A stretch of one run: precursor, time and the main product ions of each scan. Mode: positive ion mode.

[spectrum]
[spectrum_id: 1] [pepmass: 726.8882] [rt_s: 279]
| m/z | Abundance |
| ----- | ----- |
| 70.0679 | 47 |
| 86.0985 | 32 |
| 136.0763 | 31 |
| 157.1352 | 52 |
| 185.1312 | 47 |
| 229.0964 | 42 |
| 233.1308 | 110 |
| 243.1105 | 42 |
| 261.1250 | 45 |
| 279.1371 | 999 |
| 280.1395 | 166 |
| 298.2169 | 54 |
| 357.1541 | 76 |
| 442.2026 | 65 |
| 504.2253 | 35 |
| 539.2516 | 45 |
| 617.3073 | 35 |
| 637.3348 | 44 |
| 654.3653 | 53 |
| 655.3704 | 31 |

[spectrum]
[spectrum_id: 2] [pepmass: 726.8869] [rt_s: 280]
| m/z | Abundance |
| ----- | ----- |
| 70.0677 | 74 |
| 86.0975 | 50 |
| 120.0806 | 40 |
| 136.0793 | 52 |
| 157.1311 | 37 |
| 185.1332 | 51 |
| 233.1315 | 146 |
| 243.1082 | 44 |
| 261.1254 | 58 |
| 279.1370 | 999 |
| 280.1404 | 205 |
| 342.1861 | 32 |
| 357.1572 | 79 |
| 442.2014 | 41 |
| 504.2299 | 52 |
| 526.3090 | 52 |
| 539.2457 | 40 |
| 617.3100 | 47 |
| 637.3322 | 33 |
| 654.3639 | 66 |

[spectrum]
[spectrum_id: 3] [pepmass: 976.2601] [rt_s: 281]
| m/z | Abundance |
| ----- | ----- |
| 86.0989 | 42 |
| 101.0728 | 44 |
| 120.0820 | 32 |
| 136.0779 | 71 |
| 229.0978 | 40 |
| 233.1310 | 107 |
| 261.1309 | 58 |
| 264.1374 | 72 |
| 279.1370 | 999 |
| 280.1400 | 160 |
| 281.1431 | 34 |
| 292.1344 | 49 |
| 357.1553 | 45 |
| 381.2540 | 33 |
| 391.1995 | 48 |
| 442.2057 | 55 |
| 539.2587 | 218 |
| 540.2565 | 80 |
| 652.3497 | 43 |

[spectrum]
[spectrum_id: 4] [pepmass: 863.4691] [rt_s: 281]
| m/z | Abundance |
| ----- | ----- |
| 147.0782 | 91 |
| 173.1312 | 43 |
| 201.1238 | 69 |
| 227.1011 | 31 |
| 244.1321 | 999 |
| 245.1331 | 174 |
| 299.1371 | 69 |
| 300.1953 | 176 |
| 337.2264 | 67 |
| 365.2240 | 36 |
| 609.3424 | 37 |
| 655.3489 | 38 |
| 776.4381 | 38 |

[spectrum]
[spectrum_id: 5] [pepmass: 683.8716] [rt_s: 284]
| m/z | Abundance |
| ----- | ----- |
| 86.0984 | 425 |
| 120.0823 | 907 |
| 136.0763 | 245 |
| 165.0574 | 182 |
| 182.0835 | 440 |
| 199.1827 | 208 |
| 293.1677 | 262 |
| 295.1688 | 568 |
| 307.1640 | 178 |
| 371.1937 | 999 |
| 371.6942 | 432 |
| 372.1967 | 136 |
| 403.1821 | 322 |
| 406.7134 | 818 |
| 407.2141 | 437 |
| 407.7145 | 126 |
| 480.2473 | 398 |
| 480.7485 | 249 |
| 536.7912 | 140 |
| 585.3225 | 140 |
| 613.3197 | 583 |
| 614.3221 | 173 |

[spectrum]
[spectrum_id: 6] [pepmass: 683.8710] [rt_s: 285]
| m/z | Abundance |
| ----- | ----- |
| 86.0985 | 419 |
| 101.0726 | 156 |
| 120.0825 | 999 |
| 136.0772 | 216 |
| 182.0838 | 296 |
| 199.1830 | 131 |
| 227.1792 | 129 |
| 272.1369 | 114 |
| 293.1667 | 226 |
| 295.1694 | 438 |
| 307.1645 | 143 |
| 371.1941 | 742 |
| 371.6949 | 377 |
| 403.1810 | 320 |
| 406.7130 | 749 |
| 407.2139 | 333 |
| 480.2462 | 286 |
| 480.7513 | 178 |
| 536.7903 | 137 |
| 585.3251 | 123 |
| 613.3212 | 488 |
| 614.3217 | 152 |

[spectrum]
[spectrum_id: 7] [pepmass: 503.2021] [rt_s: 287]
| m/z | Abundance |
| ----- | ----- |
| 97.0306 | 72 |
| 121.1023 | 116 |
| 127.0416 | 138 |
| 147.1209 | 81 |
| 191.0436 | 129 |
| 219.0203 | 138 |
| 237.0326 | 84 |
| 261.0305 | 183 |
| 263.0628 | 252 |
| 272.0699 | 140 |
| 279.0418 | 319 |
| 303.0419 | 90 |
| 381.0746 | 80 |
| 399.1760 | 245 |
| 399.6729 | 107 |
| 417.2047 | 76 |
| 422.1766 | 999 |
| 422.6774 | 504 |
| 423.1779 | 157 |
| 435.2112 | 113 |
| 477.2201 | 76 |
| 503.2049 | 118 |

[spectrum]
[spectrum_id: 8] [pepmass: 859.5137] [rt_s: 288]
| m/z | Abundance |
| ----- | ----- |
| 169.1356 | 447 |
| 197.1309 | 331 |
| 211.1470 | 210 |
| 230.1169 | 531 |
| 231.1729 | 271 |
| 240.1007 | 261 |
| 258.1121 | 660 |
| 310.2169 | 198 |
| 338.1385 | 191 |
| 437.2091 | 269 |
| 441.3140 | 313 |
| 454.2361 | 192 |
| 567.3213 | 217 |
| 615.8799 | 300 |
| 616.3801 | 213 |
| 730.9615 | 457 |
| 731.4634 | 391 |
| 731.9624 | 198 |
| 850.5093 | 358 |
| 851.0084 | 339 |
| 851.5124 | 225 |
| 859.5135 | 999 |

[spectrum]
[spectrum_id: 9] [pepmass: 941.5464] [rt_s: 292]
| m/z | Abundance |
| ----- | ----- |
| 136.0776 | 455 |
| 169.1364 | 122 |
| 181.0993 | 277 |
| 183.1519 | 111 |
| 197.1308 | 159 |
| 211.1468 | 145 |
| 231.1728 | 145 |
| 275.1060 | 123 |
| 292.1323 | 904 |
| 293.1357 | 122 |
| 421.1766 | 679 |
| 422.1818 | 120 |
| 441.3139 | 250 |
| 617.3016 | 151 |
| 730.3868 | 193 |
| 730.9595 | 170 |
| 731.4609 | 186 |
| 825.9625 | 146 |
| 826.4636 | 153 |
| 882.5062 | 163 |
| 883.0103 | 119 |
| 941.5466 | 999 |

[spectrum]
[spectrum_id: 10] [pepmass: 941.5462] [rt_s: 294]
| m/z | Abundance |
| ----- | ----- |
| 136.0769 | 564 |
| 169.1353 | 244 |
| 181.1001 | 397 |
| 183.1517 | 191 |
| 197.1304 | 258 |
| 211.1468 | 213 |
| 231.1731 | 198 |
| 258.1115 | 177 |
| 275.1054 | 186 |
| 292.1322 | 999 |
| 293.1344 | 215 |
| 421.1777 | 784 |
| 422.1795 | 216 |
| 441.3105 | 375 |
| 615.8809 | 163 |
| 617.2950 | 225 |
| 730.9618 | 192 |
| 731.4539 | 209 |
| 825.9665 | 174 |
| 826.4612 | 161 |
| 882.5087 | 247 |
| 941.5455 | 870 |

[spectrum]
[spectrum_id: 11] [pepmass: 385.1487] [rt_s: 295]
| m/z | Abundance |
| ----- | ----- |
| 124.0888 | 47 |
| 186.0372 | 57 |
| 198.1049 | 999 |
| 199.1078 | 150 |
| 200.1202 | 290 |
| 201.1258 | 41 |
| 204.0463 | 150 |
| 214.1001 | 701 |
| 215.1033 | 110 |
| 262.0663 | 53 |
| 319.1737 | 40 |
| 385.1513 | 131 |

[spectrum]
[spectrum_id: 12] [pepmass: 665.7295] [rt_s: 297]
| m/z | Abundance |
| ----- | ----- |
| 86.0983 | 604 |
| 101.0729 | 234 |
| 118.0889 | 134 |
| 136.0776 | 999 |
| 169.1361 | 351 |
| 181.0992 | 191 |
| 183.1502 | 308 |
| 197.1323 | 327 |
| 211.1491 | 162 |
| 230.1177 | 232 |
| 231.1730 | 771 |
| 241.0817 | 142 |
| 249.1627 | 920 |
| 258.1123 | 626 |
| 277.1587 | 390 |
| 292.1337 | 428 |
| 310.2151 | 133 |
| 405.2195 | 705 |
| 406.2181 | 153 |
| 421.1763 | 138 |
| 534.2601 | 336 |
| 535.2657 | 134 |

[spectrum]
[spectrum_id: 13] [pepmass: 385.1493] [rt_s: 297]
| m/z | Abundance |
| ----- | ----- |
| 124.0884 | 73 |
| 186.0346 | 52 |
| 198.1050 | 999 |
| 199.1092 | 150 |
| 200.1204 | 261 |
| 204.0466 | 170 |
| 214.1002 | 649 |
| 215.1028 | 75 |
| 262.0674 | 64 |
| 319.1721 | 86 |
| 385.1491 | 101 |

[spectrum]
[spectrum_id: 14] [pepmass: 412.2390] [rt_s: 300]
| m/z | Abundance |
| ----- | ----- |
| 119.0344 | 30 |
| 136.0636 | 999 |
| 137.0618 | 368 |
| 139.0518 | 46 |
| 412.2383 | 330 |

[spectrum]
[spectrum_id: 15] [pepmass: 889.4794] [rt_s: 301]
| m/z | Abundance |
| ----- | ----- |
| 86.0970 | 78 |
| 110.0707 | 81 |
| 120.0838 | 89 |
| 136.0760 | 171 |
| 159.0941 | 71 |
| 173.1319 | 596 |
| 183.1526 | 115 |
| 187.1463 | 143 |
| 201.1266 | 361 |
| 211.1437 | 59 |
| 215.1410 | 74 |
| 216.1479 | 64 |
| 217.1200 | 303 |
| 249.1556 | 57 |
| 266.1248 | 67 |
| 284.1638 | 102 |
| 302.1742 | 264 |
| 314.1753 | 999 |
| 315.1817 | 76 |
| 397.2466 | 86 |
| 415.2605 | 87 |
| 524.3078 | 66 |

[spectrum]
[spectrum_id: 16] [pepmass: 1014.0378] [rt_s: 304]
| m/z | Abundance |
| ----- | ----- |
| 120.0824 | 117 |
| 147.0816 | 73 |
| 187.1463 | 82 |
| 242.1511 | 102 |
| 244.1325 | 547 |
| 245.1366 | 94 |
| 296.1649 | 92 |
| 315.1426 | 110 |
| 341.1855 | 999 |
| 342.1874 | 195 |
| 377.2272 | 83 |
| 395.2289 | 126 |
| 443.2181 | 90 |
| 466.2704 | 291 |
| 467.2750 | 97 |
| 652.3528 | 117 |
| 653.3527 | 77 |
| 673.3582 | 74 |
| 780.4117 | 163 |
| 781.4186 | 83 |
| 879.4758 | 134 |
| 880.4810 | 104 |

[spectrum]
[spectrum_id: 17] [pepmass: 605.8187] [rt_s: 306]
| m/z | Abundance |
| ----- | ----- |
| 86.0979 | 486 |
| 120.0828 | 356 |
| 136.0776 | 705 |
| 165.0571 | 517 |
| 171.0783 | 791 |
| 182.0842 | 878 |
| 183.1507 | 521 |
| 200.1057 | 213 |
| 211.1465 | 425 |
| 219.0820 | 859 |
| 219.1179 | 183 |
| 228.1737 | 178 |
| 247.0776 | 225 |
| 295.1683 | 340 |
| 339.2076 | 999 |
| 340.2097 | 269 |
| 344.1304 | 224 |
| 347.1751 | 331 |
| 410.2452 | 713 |
| 529.3167 | 201 |
| 557.3145 | 391 |
| 558.3127 | 161 |

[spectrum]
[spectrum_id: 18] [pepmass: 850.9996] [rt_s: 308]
| m/z | Abundance |
| ----- | ----- |
| 86.0988 | 217 |
| 169.1353 | 556 |
| 183.1514 | 322 |
| 197.1319 | 164 |
| 211.1467 | 326 |
| 231.1728 | 552 |
| 232.1768 | 139 |
| 324.2317 | 124 |
| 338.1400 | 524 |
| 339.1389 | 114 |
| 341.1848 | 137 |
| 409.2153 | 577 |
| 410.2137 | 118 |
| 437.2088 | 999 |
| 438.2104 | 193 |
| 441.3118 | 302 |
| 442.3156 | 117 |
| 550.2930 | 359 |
| 551.2949 | 131 |
| 607.3127 | 163 |
| 630.8488 | 144 |
| 683.4036 | 111 |

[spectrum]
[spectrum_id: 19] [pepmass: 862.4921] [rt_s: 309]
| m/z | Abundance |
| ----- | ----- |
| 70.0667 | 57 |
| 86.0968 | 44 |
| 129.1062 | 56 |
| 169.1376 | 76 |
| 211.1487 | 42 |
| 341.1890 | 43 |
| 409.2101 | 75 |
| 437.2042 | 43 |
| 661.8241 | 44 |
| 741.9413 | 68 |
| 862.4904 | 999 |

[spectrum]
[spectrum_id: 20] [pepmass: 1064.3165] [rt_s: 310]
| m/z | Abundance |
| ----- | ----- |
| 120.0810 | 80 |
| 173.1299 | 108 |
| 195.1170 | 32 |
| 201.1277 | 80 |
| 244.1328 | 276 |
| 245.1346 | 63 |
| 284.1617 | 37 |
| 302.1734 | 84 |
| 341.1864 | 999 |
| 342.1891 | 196 |
| 367.2334 | 30 |
| 395.2357 | 37 |
| 488.2573 | 70 |
| 526.2720 | 36 |
| 673.3445 | 50 |

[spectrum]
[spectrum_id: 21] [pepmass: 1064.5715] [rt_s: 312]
| m/z | Abundance |
| ----- | ----- |
| 86.0970 | 37 |
| 120.0832 | 57 |
| 147.0793 | 35 |
| 173.1319 | 91 |
| 187.1434 | 36 |
| 195.1176 | 44 |
| 201.1254 | 78 |
| 244.1330 | 315 |
| 245.1378 | 65 |
| 278.1505 | 40 |
| 284.1629 | 36 |
| 296.1666 | 44 |
| 302.1742 | 66 |
| 341.1861 | 999 |
| 342.1884 | 102 |
| 395.2370 | 50 |
| 397.2492 | 39 |
| 488.2625 | 69 |
| 526.2800 | 39 |

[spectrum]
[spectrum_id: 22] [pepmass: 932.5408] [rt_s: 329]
| m/z | Abundance |
| ----- | ----- |
| 86.0981 | 548 |
| 120.0824 | 401 |
| 136.0784 | 999 |
| 169.1365 | 927 |
| 183.1513 | 372 |
| 197.1289 | 375 |
| 211.1474 | 398 |
| 231.1739 | 863 |
| 258.1110 | 368 |
| 292.1320 | 406 |
| 339.2037 | 354 |
| 410.2463 | 415 |
| 441.3120 | 557 |
| 470.2445 | 321 |
| 541.2902 | 390 |
| 616.3787 | 304 |
| 667.8550 | 468 |
| 688.3569 | 384 |
| 731.4654 | 333 |
| 801.4351 | 572 |
| 914.5258 | 760 |
| 915.5270 | 473 |

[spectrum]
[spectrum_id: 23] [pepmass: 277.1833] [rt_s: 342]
| m/z | Abundance |
| ----- | ----- |
| 115.0564 | 80 |
| 117.0712 | 298 |
| 137.0614 | 238 |
| 143.0515 | 67 |
| 145.0664 | 999 |
| 146.0701 | 123 |
| 162.0692 | 346 |
| 163.0739 | 46 |
| 175.0783 | 65 |
| 177.0932 | 753 |
| 178.0968 | 103 |
| 189.0926 | 35 |

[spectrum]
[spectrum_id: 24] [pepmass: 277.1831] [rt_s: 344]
| m/z | Abundance |
| ----- | ----- |
| 115.0560 | 72 |
| 117.0715 | 367 |
| 118.0748 | 43 |
| 137.0611 | 266 |
| 143.0506 | 98 |
| 145.0664 | 999 |
| 146.0698 | 94 |
| 162.0694 | 312 |
| 163.0743 | 42 |
| 175.0773 | 50 |
| 177.0929 | 700 |
| 178.0968 | 68 |
| 189.0923 | 35 |

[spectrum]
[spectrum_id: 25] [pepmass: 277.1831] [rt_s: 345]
| m/z | Abundance |
| ----- | ----- |
| 115.0574 | 116 |
| 117.0718 | 443 |
| 118.0737 | 87 |
| 122.0383 | 45 |
| 129.0711 | 71 |
| 137.0614 | 209 |
| 145.0662 | 999 |
| 146.0698 | 84 |
| 162.0690 | 132 |
| 177.0592 | 48 |
| 177.0928 | 557 |
| 178.0891 | 52 |
| 189.0896 | 55 |
| 274.2721 | 55 |
| 275.2787 | 206 |

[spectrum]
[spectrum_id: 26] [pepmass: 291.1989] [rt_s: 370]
| m/z | Abundance |
| ----- | ----- |
| 117.0710 | 45 |
| 121.0653 | 46 |
| 145.0638 | 46 |
| 147.0827 | 58 |
| 149.0607 | 49 |
| 151.0792 | 153 |
| 159.0806 | 78 |
| 160.0898 | 452 |
| 161.0610 | 114 |
| 161.0929 | 113 |
| 162.0643 | 54 |
| 174.0697 | 52 |
| 176.0847 | 784 |
| 177.0900 | 117 |
| 189.0922 | 58 |
| 191.1089 | 999 |
| 192.1112 | 151 |
| 203.1117 | 66 |

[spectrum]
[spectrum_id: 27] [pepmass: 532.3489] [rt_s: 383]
| m/z | Abundance |
| ----- | ----- |
| 202.1574 | 26 |
| 338.2162 | 295 |
| 339.2207 | 26 |
| 366.2396 | 42 |
| 532.3469 | 999 |

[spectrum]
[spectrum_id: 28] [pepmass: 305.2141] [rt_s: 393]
| m/z | Abundance |
| ----- | ----- |
| 115.0563 | 68 |
| 117.0713 | 299 |
| 137.0607 | 334 |
| 143.0491 | 55 |
| 145.0665 | 999 |
| 146.0702 | 113 |
| 157.0657 | 33 |
| 162.0694 | 323 |
| 163.0751 | 45 |
| 175.0780 | 51 |
| 177.0927 | 852 |
| 178.0964 | 70 |
| 189.0927 | 43 |

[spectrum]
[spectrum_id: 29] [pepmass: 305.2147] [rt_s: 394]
| m/z | Abundance |
| ----- | ----- |
| 115.0557 | 52 |
| 117.0717 | 382 |
| 137.0609 | 361 |
| 143.0504 | 53 |
| 145.0664 | 999 |
| 146.0695 | 120 |
| 157.0664 | 31 |
| 162.0686 | 314 |
| 163.0713 | 66 |
| 175.0779 | 51 |
| 177.0934 | 956 |
| 178.0941 | 97 |
| 189.0950 | 44 |

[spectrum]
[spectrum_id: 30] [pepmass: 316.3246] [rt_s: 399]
| m/z | Abundance |
| ----- | ----- |
| 70.0672 | 26 |
| 71.0895 | 12 |
| 88.0776 | 101 |
| 106.0877 | 283 |
| 107.0908 | 14 |
| 109.0655 | 16 |
| 272.3032 | 9 |
| 298.3105 | 29 |
| 316.3241 | 999 |

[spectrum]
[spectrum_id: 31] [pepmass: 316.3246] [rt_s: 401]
| m/z | Abundance |
| ----- | ----- |
| 70.0662 | 69 |
| 88.0775 | 235 |
| 106.0877 | 420 |
| 299.3228 | 43 |
| 316.3250 | 999 |

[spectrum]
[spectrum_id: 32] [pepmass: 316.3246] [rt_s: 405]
| m/z | Abundance |
| ----- | ----- |
| 70.0676 | 15 |
| 88.0772 | 47 |
| 102.0936 | 20 |
| 106.0881 | 67 |
| 254.2836 | 15 |
| 272.2968 | 23 |
| 298.3139 | 161 |
| 299.3181 | 31 |
| 316.3247 | 999 |

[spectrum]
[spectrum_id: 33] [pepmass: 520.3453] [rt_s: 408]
| m/z | Abundance |
| ----- | ----- |
| 86.0984 | 53 |
| 104.1088 | 181 |
| 125.0011 | 70 |
| 184.0755 | 999 |
| 185.0774 | 75 |
| 502.3381 | 44 |
| 520.3450 | 167 |

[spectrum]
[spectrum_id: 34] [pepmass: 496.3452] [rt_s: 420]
| m/z | Abundance |
| ----- | ----- |
| 86.0993 | 49 |
| 104.1092 | 201 |
| 125.0017 | 70 |
| 184.0755 | 999 |
| 185.0788 | 73 |
| 478.3366 | 56 |
| 496.3449 | 260 |

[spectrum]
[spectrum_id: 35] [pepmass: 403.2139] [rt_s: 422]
| m/z | Abundance |
| ----- | ----- |
| 131.0500 | 142 |
| 137.0616 | 999 |
| 138.0640 | 53 |
| 145.0672 | 104 |
| 159.0426 | 87 |
| 163.0782 | 318 |
| 177.0922 | 58 |
| 261.1868 | 118 |
| 343.1895 | 174 |
| 401.2870 | 65 |
| 403.2148 | 764 |

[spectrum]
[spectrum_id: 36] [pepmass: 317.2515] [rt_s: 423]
| m/z | Abundance |
| ----- | ----- |
| 103.0545 | 45 |
| 117.0712 | 68 |
| 122.0368 | 86 |
| 131.0510 | 237 |
| 137.0613 | 999 |
| 138.0640 | 49 |
| 145.0686 | 172 |
| 159.0813 | 42 |
| 163.0778 | 278 |
| 177.0928 | 179 |

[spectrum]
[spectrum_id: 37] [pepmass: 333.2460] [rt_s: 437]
| m/z | Abundance |
| ----- | ----- |
| 115.0570 | 44 |
| 117.0710 | 182 |
| 131.0515 | 48 |
| 137.0614 | 253 |
| 138.0658 | 49 |
| 143.0484 | 43 |
| 145.0658 | 768 |
| 146.0697 | 135 |
| 161.0612 | 34 |
| 162.0688 | 220 |
| 163.0754 | 57 |
| 175.0768 | 52 |
| 177.0930 | 999 |
| 178.0962 | 118 |
| 189.0947 | 43 |

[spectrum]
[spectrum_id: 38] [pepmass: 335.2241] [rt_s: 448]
| m/z | Abundance |
| ----- | ----- |
| 146.0736 | 110 |
| 151.0772 | 999 |
| 152.0787 | 71 |
| 177.0932 | 445 |
| 178.0939 | 52 |
| 191.1103 | 46 |

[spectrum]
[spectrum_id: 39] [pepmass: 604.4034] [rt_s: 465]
| m/z | Abundance |
| ----- | ----- |
| 604.2899 | 38 |
| 604.4052 | 999 |

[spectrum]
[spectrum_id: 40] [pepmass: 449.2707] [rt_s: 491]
| m/z | Abundance |
| ----- | ----- |
| 281.1159 | 124 |
| 449.2708 | 999 |

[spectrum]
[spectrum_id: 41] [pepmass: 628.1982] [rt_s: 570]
| m/z | Abundance |
| ----- | ----- |
| 167.0565 | 75 |
| 223.0650 | 617 |
| 224.0664 | 120 |
| 225.0440 | 283 |
| 267.0005 | 60 |
| 281.0518 | 117 |
| 285.0114 | 387 |
| 286.0122 | 95 |
| 297.0851 | 87 |
| 299.0646 | 537 |
| 300.0660 | 127 |
| 341.0218 | 81 |
| 355.0717 | 999 |
| 356.0729 | 370 |
| 357.0710 | 118 |
| 358.0739 | 60 |
| 359.0293 | 278 |
| 360.0289 | 80 |
| 371.1046 | 294 |
| 373.0952 | 120 |
| 429.0889 | 80 |
| 430.0896 | 69 |

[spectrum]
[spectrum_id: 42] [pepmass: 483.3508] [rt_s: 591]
| m/z | Abundance |
| ----- | ----- |
| 109.1029 | 49 |
| 137.0597 | 999 |
| 138.0650 | 113 |
| 481.2951 | 152 |

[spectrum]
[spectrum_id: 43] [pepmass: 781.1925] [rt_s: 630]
| m/z | Abundance |
| ----- | ----- |
| 146.9822 | 126 |
| 184.0749 | 999 |
| 781.1821 | 91 |

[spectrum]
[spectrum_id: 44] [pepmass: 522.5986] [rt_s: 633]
| m/z | Abundance |
| ----- | ----- |
| 190.9013 | 92 |
| 381.3319 | 53 |
| 522.5981 | 999 |

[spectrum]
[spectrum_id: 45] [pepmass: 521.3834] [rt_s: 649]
| m/z | Abundance |
| ----- | ----- |
| 271.1882 | 176 |
| 411.3484 | 359 |
| 521.3884 | 999 |

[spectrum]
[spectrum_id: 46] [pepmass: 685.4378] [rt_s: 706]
| m/z | Abundance |
| ----- | ----- |
| 685.4388 | 999 |

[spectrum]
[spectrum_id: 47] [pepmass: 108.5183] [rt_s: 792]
| m/z | Abundance |
| ----- | ----- |
| 57.9376 | 999 |
| 73.9306 | 190 |
| 88.0051 | 616 |
| 92.9483 | 185 |
| 97.0110 | 546 |
| 99.9494 | 247 |
| 101.9493 | 455 |
| 102.9558 | 328 |

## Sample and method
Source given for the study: food metagenome
MS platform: maXis
Extract: ethanol-water (19:1)
Material: ginger kefir
Method: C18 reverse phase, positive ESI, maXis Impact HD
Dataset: GFOP - Food - Italy - Italy plate2
